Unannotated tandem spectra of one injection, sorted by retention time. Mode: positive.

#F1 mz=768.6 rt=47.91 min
m/z (Th): 147.1,341.3,342.3,350.2,395.3,484.8,525.2,624.5,625.5,628.5,685.5,687.1,765.5,768.6
rel. int.: 28,45,27,25,31,28,25,28,24,35,24,24,25,100

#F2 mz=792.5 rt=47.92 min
m/z (Th): 123.2,177.2,184.1,415.0,462.3,520.6,543.5,555.3,649.5,651.5,652.5,788.6,789.6,792.6
rel. int.: 33,32,64,33,41,49,34,40,40,37,100,58,47,48

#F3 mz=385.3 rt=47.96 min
m/z (Th): 214.8,233.6,238.9,239.9,254.2,268.8,282.9,310.9,313.2,318.7,353.1,364.4,364.9,372.3
rel. int.: 41,46,48,42,45,40,68,49,85,41,43,48,100,54

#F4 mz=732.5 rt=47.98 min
m/z (Th): 72.4,119.1,120.7,148.0,184.1,379.5,481.2,533.5,614.8,627.2,628.3,641.2,723.8,732.6
rel. int.: 20,27,23,20,100,21,21,20,28,26,30,20,23,43

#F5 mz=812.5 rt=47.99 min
m/z (Th): 107.2,134.1,147.0,184.1,185.1,185.1,395.3,626.5,627.5,762.8,763.2,790.7,808.6,808.6
rel. int.: 38,39,40,59,38,39,38,62,100,41,44,46,40,39

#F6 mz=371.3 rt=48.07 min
m/z (Th): 129.5,199.0,205.2,239.2,252.6,264.3,318.9,322.9,336.2,337.9,354.9,354.9,369.3,371.3
rel. int.: 59,64,58,56,72,78,61,70,65,78,86,61,60,100

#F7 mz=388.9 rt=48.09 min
m/z (Th): 181.0,223.1,247.3,256.2,310.9,318.9,320.0,333.9,346.9,352.9,364.9,369.0,371.3,371.8
rel. int.: 37,32,32,34,44,33,31,34,32,31,60,35,100,78

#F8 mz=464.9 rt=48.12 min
m/z (Th): 138.5,277.7,294.0,319.4,371.3,375.0,381.2,385.3,393.7,401.1,414.3,419.3,423.8,426.2
rel. int.: 47,47,50,47,100,66,48,50,64,53,57,50,50,57

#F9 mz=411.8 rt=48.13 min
m/z (Th): 157.5,280.0,302.2,321.2,332.2,337.2,339.2,370.9,371.3,371.8,388.9,389.3,392.2,411.8
rel. int.: 36,40,36,42,36,57,48,54,100,46,38,39,55,66

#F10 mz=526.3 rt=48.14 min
m/z (Th): 155.0,184.1,260.1,304.1,339.3,341.3,344.6,354.4,360.5,421.3,429.8,432.4,458.2,486.3
rel. int.: 44,40,40,44,49,100,40,41,44,56,47,43,44,44

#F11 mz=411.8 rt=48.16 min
m/z (Th): 138.5,269.2,272.2,337.2,339.2,365.4,367.0,371.3,372.3,380.3,382.9,391.2,392.3,411.8
rel. int.: 51,46,45,54,83,49,54,100,79,65,51,47,63,75

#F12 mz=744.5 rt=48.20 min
m/z (Th): 121.1,184.1,213.1,507.8,579.0,589.8,603.5,630.7,635.2,642.5,667.7,672.1,682.7,744.6
rel. int.: 45,73,42,36,41,37,100,43,34,33,34,38,36,48

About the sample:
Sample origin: Mus musculus
Mass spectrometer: maXis
Study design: Mass spectrometry of mouse samples from a maternal immune stimulation model of autism. Samples cover feces, intestine, cecum, brain and serum, plus plant feed and control runs.
Sample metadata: material: intestine
Study: Autism MIA mouse model 20140808
MassIVE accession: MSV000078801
